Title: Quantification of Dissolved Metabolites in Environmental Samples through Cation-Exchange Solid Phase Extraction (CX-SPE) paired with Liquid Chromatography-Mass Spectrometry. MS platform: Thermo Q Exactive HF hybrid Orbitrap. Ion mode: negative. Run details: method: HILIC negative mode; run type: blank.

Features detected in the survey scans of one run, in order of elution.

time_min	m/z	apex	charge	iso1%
17.27	195.906	1.8e5	-	-
17.27	114.933	1.3e5	-	-
17.27	118.926	8.1e4	-	-
17.27	320.896	7.3e4	-	-
17.29	96.976	3.1e5	-	-
17.29	121.040	2.2e5	-	-
17.29	272.884	1.3e5	-	-
17.29	140.046	9.0e4	-	-
17.29	61.027	5.8e4	-	-
17.29	135.894	4.9e4	-	-
17.29	184.984	4.4e4	-	-
17.29	124.001	4.2e4	-	-
17.31	137.046	6.7e4	-	-
17.32	61.116	1.7e5	-	-
17.32	260.929	4.4e4	-	-
17.34	360.889	5.3e4	-	-
17.36	212.018	6.4e4	-	-
17.37	61.002	1.6e5	-	-
17.37	217.977	5.2e4	-	-
17.37	241.085	4.4e4	-	-
17.37	111.008	4.3e4	-	-
17.39	242.105	5.2e4	-	-
17.39	224.094	4.3e4	-	-
17.42	141.000	1.1e5	-	-
17.50	209.009	2.0e5	-	-
17.50	190.062	4.9e4	-	-
17.60	96.976	3.1e5	-	-
17.62	216.089	1.3e5	-	-
17.62	61.027	6.2e4	-	-
17.62	61.005	5.2e4	-	-
17.62	158.055	5.1e4	-	-
17.62	164.065	4.9e4	-	-
17.64	212.020	6.3e4	-	-
17.67	61.001	2.8e5	-	-
17.69	141.000	1.2e5	-	-
17.75	76.987	9.1e4	-	-
17.75	127.050	9.0e4	-	-
17.75	179.057	7.2e4	-	-
17.75	117.020	7.2e4	-	-
17.75	137.054	4.4e4	-	-
17.77	96.976	3.2e5	-	-
17.77	114.935	1.0e5	-	-
17.82	153.066	4.1e4	-	-
17.88	61.036	5.2e4	-	-
17.98	100.039	1.3e5	-	-
18.05	168.041	4.2e4	-	-
18.11	61.017	8.7e4	-	-
18.15	61.027	6.3e4	-	-
18.21	125.899	6.3e4	-	-
18.23	85.040	9.3e4	-	-
18.25	94.040	5.5e4	-	-
18.31	212.133	7.3e4	-	-
18.33	114.935	8.0e4	-	-
18.35	139.975	4.1e4	-	-
18.36	171.102	4.5e4	-	-
18.41	61.001	2.3e5	-	-
18.41	61.116	1.4e5	-	-
18.48	122.024	4.3e4	-	-
18.49	196.976	1.3e5	-	-
18.56	114.935	8.8e4	-	-
18.56	212.018	6.6e4	-	-
18.61	122.024	4.1e4	-	-
18.66	96.976	3.1e5	-	-
18.66	114.935	7.4e4	-	-
18.67	99.925	5.7e4	-	-
18.72	76.003	1.0e5	-	-
18.72	227.109	4.5e4	-	-
18.72	155.046	4.2e4	-	-
18.72	218.068	4.2e4	-	-
18.74	100.039	1.3e5	-	-
18.74	113.035	1.2e5	-	-
18.74	94.004	8.8e4	-	-
18.74	112.003	4.1e4	-	-
18.74	156.041	4.1e4	-	-
18.76	61.116	1.3e5	-	-
18.76	123.030	4.9e4	-	-
18.76	190.062	4.6e4	-	-
18.76	118.004	4.3e4	-	-
18.79	61.002	8.5e4	-	-
18.84	129.030	8.9e4	-	-
18.84	139.006	7.7e4	-	-
18.84	114.935	7.5e4	-	-
18.86	61.997	2.7e5	-	-
18.86	170.028	4.1e4	-	-
18.92	94.040	5.2e4	-	-
18.97	125.899	5.9e4	-	-
19.02	215.010	4.3e4	-	-
19.04	225.999	6.6e4	-	-
19.04	61.027	6.3e4	-	-
19.04	117.091	5.0e4	-	-
19.05	108.056	1.1e5	-	-
19.05	114.935	8.2e4	-	-
19.05	215.094	5.6e4	-	-
19.05	230.069	5.3e4	-	-
19.05	223.074	5.2e4	-	-
19.05	188.094	5.0e4	-	-
19.05	123.030	5.0e4	-	-
19.05	132.039	4.6e4	-	-
19.07	98.024	3.3e5	-	-
19.07	108.019	3.2e5	-	-
19.07	138.067	2.1e5	-	-
19.07	119.024	1.7e5	-	-
19.07	69.008	1.6e5	-	-
19.07	134.072	1.2e5	-	-
19.07	138.030	1.2e5	-	-
19.07	117.020	9.2e4	-	-
19.07	160.062	9.2e4	-	-
19.07	110.024	8.2e4	-	-
19.07	227.105	7.0e4	-	-
19.07	211.074	6.7e4	-	-
19.07	95.060	6.6e4	-	-
19.07	137.054	4.8e4	-	-
19.07	220.084	4.4e4	-	-
19.07	164.057	4.4e4	-	-
19.07	189.041	4.2e4	-	-
19.10	218.068	4.9e4	-	-
19.15	61.997	2.5e5	-	-
19.17	141.000	1.3e5	-	-
19.17	61.027	6.7e4	-	-
19.17	113.023	4.4e4	-	-
19.18	114.935	7.4e4	-	-
19.18	205.997	4.7e4	-	-
19.18	82.960	4.7e4	-	-
19.18	215.068	4.2e4	-	-
19.20	212.132	6.8e4	-	-
19.22	61.002	2.1e5	-	-
19.28	164.035	4.4e4	-	-
19.33	240.089	5.9e4	-	-
19.33	246.100	4.7e4	-	-
19.36	155.036	5.9e4	-	-
19.36	170.047	5.2e4	-	-
19.36	172.071	5.2e4	-	-
19.36	231.089	5.0e4	-	-
19.36	139.062	4.4e4	-	-
19.36	223.074	4.1e4	-	-
19.38	114.935	9.6e4	-	-
19.40	157.123	2.2e5	-	-
19.40	174.954	8.8e4	-	-
19.41	177.041	6.4e4	-	-
19.43	91.021	1.3e5	-	-
19.46	78.958	5.6e4	-	-
19.46	154.025	4.5e4	-	-
19.46	144.020	4.3e4	-	-
19.49	225.004	4.8e4	-	-
19.51	61.027	7.2e4	-	-
19.53	182.047	4.1e4	-	-
19.61	178.934	4.5e4	-	-
19.63	141.000	1.2e5	-	-
19.64	166.062	2.2e5	-	-
19.64	144.056	2.2e5	-	-
19.64	94.004	1.8e5	-	-
19.64	61.116	1.6e5	-	-
19.64	184.063	1.6e5	-	-
19.64	73.028	1.6e5	-	-
19.64	96.056	1.5e5	-	-
19.64	76.003	1.5e5	-	-
19.64	174.067	1.4e5	-	-
19.64	76.987	1.4e5	-	-
19.64	123.019	1.4e5	-	-
19.64	135.030	1.3e5	-	-
19.64	160.062	1.3e5	-	-
19.64	127.050	1.3e5	-	-
19.64	117.020	1.3e5	-	-
19.64	178.062	1.2e5	-	-
19.64	183.067	1.2e5	-	-
19.64	158.047	1.0e5	-	-
19.64	200.094	1.0e5	-	-
19.64	200.058	1.0e5	-	-
19.64	114.935	8.3e4	-	-
19.64	97.003	7.5e4	-	-
19.64	123.030	6.8e4	-	-
19.64	135.039	6.7e4	-	-
19.64	93.045	6.5e4	-	-
19.64	239.105	6.4e4	-	-
19.64	211.276	6.2e4	-	-
19.64	168.041	6.1e4	-	-
19.64	118.004	6.0e4	-	-
19.64	146.046	5.9e4	-	-
19.64	132.039	5.7e4	-	-
19.64	125.899	5.6e4	-	-
19.64	94.040	5.4e4	-	-
19.64	126.066	5.0e4	-	-
19.64	201.089	4.9e4	-	-
19.64	139.062	4.9e4	-	-
19.64	182.047	4.8e4	-	-
19.64	181.073	4.7e4	-	-
19.64	96.987	4.5e4	-	-
19.64	223.074	4.3e4	-	-
19.64	186.067	4.2e4	-	-
19.66	108.056	1.1e5	-	-
19.66	199.074	6.8e4	-	-
19.66	212.878	5.4e4	-	-
19.66	170.047	4.6e4	-	-
19.67	370.864	7.9e4	-	-
19.69	61.001	3.2e5	-	-
19.69	61.027	6.8e4	-	-
19.77	204.989	3.0e5	2	24
19.79	96.976	3.2e5	-	-
19.79	182.490	4.1e4	-	-
19.82	61.004	4.3e4	-	-
